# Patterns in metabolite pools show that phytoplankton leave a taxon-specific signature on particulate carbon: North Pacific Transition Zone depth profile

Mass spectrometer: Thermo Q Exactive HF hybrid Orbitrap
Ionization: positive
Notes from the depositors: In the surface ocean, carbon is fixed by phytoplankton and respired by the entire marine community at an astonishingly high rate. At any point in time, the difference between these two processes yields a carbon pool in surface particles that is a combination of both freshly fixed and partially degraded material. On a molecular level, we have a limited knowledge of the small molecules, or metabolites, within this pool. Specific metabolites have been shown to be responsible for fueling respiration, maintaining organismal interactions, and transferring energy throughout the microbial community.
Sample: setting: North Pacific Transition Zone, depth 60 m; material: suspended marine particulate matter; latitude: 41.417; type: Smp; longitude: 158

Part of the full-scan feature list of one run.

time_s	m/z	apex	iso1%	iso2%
488	160.108	6.1e4	-	-
488	115.087	5.8e4	-	-
488	179.093	5.4e4	-	-
488	117.103	5.0e4	-	-
488	165.077	5.0e4	-	-
488	243.207	4.9e4	-	-
488	108.056	4.6e4	-	-
488	175.087	4.5e4	-	-
488	95.086	4.2e4	-	-
488	194.092	4.1e4	-	-
488	166.109	4.0e4	-	-
488	211.144	3.9e4	-	-
488	162.066	3.8e4	-	-
488	136.076	3.6e4	-	-
488	103.051	3.6e4	-	-
489	204.087	2.1e5	-	-
489	142.086	1.1e5	-	-
489	186.076	9.0e4	-	-
489	280.264	8.8e4	-	-
489	347.145	5.7e4	-	-
489	186.113	4.8e4	-	-
489	168.044	4.7e4	-	-
489	154.086	4.2e4	-	-
489	249.123	4.1e4	-	-
489	249.185	4.0e4	-	-
489	172.097	3.7e4	-	-
489	241.004	3.5e4	-	-
490	94.546	1.3e5	-	-
490	261.160	3.8e4	-	-
490	179.118	3.5e4	-	-
492	222.097	1.4e5	-	-
492	333.169	9.2e4	-	-
492	121.072	4.1e4	-	-
492	161.092	3.3e4	-	-
493	164.082	5.9e4	-	-
494	166.050	5.5e4	-	-
494	297.160	4.0e4	-	-
495	246.986	3.7e4	-	-
495	139.050	2.8e5	-	-
495	251.985	3.4e4	-	-
496	115.095	3.2e4	-	-
497	129.139	3.1e4	-	-
498	126.074	6.2e4	-	-
498	288.290	4.4e4	-	-
498	281.149	4.2e4	-	-
499	244.988	3.9e4	-	-
500	242.223	1.0e5	-	-
500	222.149	5.6e4	-	-
500	172.110	4.0e4	-	-
501	196.083	2.6e5	-	-
501	170.118	2.4e5	-	-
501	198.112	7.5e4	-	-
501	110.035	5.2e4	-	-
501	107.049	3.7e4	-	-
502	185.092	2.0e5	-	-
502	94.546	1.6e5	-	-
502	200.128	5.2e4	-	-
502	159.101	4.7e4	-	-
502	363.144	4.5e4	-	-
502	149.071	3.6e4	-	-
502	204.982	3.5e4	-	-
502	168.102	3.4e4	-	-
502	211.300	3.4e4	-	-
503	174.039	7.2e4	-	-
503	158.094	7.1e4	-	-
503	509.894	5.5e4	-	-
503	368.067	3.6e4	-	-
503	170.100	3.6e4	-	-
503	301.882	3.5e4	-	-
503	194.092	3.3e4	-	-
505	153.054	1.9e5	-	-
505	135.030	1.2e5	-	-
505	153.041	1.0e5	-	-
505	210.096	9.3e4	-	-
505	261.008	5.6e4	-	-
505	91.030	5.4e4	-	-
505	274.274	4.6e4	-	-
505	294.979	3.2e4	-	-
507	85.051	4.9e4	-	-
507	296.977	4.4e4	-	-
508	198.080	1.6e5	-	-
508	80.132	1.5e5	-	-
508	146.092	7.1e4	-	-
508	168.065	7.0e4	-	-
508	147.121	5.0e4	-	-
508	164.118	4.3e4	-	-
508	263.006	4.3e4	-	-
508	227.512	3.6e4	-	-
508	161.096	3.2e4	-	-
508	145.050	2.7e5	-	-
508	719.878	5.3e4	-	-
508	125.130	5.2e4	-	-
508	199.181	3.8e4	-	-
508	73.085	3.7e4	-	-
508	115.087	3.4e4	-	-
508	122.060	3.3e4	-	-
508	219.124	3.2e4	-	-
509	285.144	2.4e5	17	-
509	425.025	1.7e5	-	-
509	423.027	1.1e5	-	-
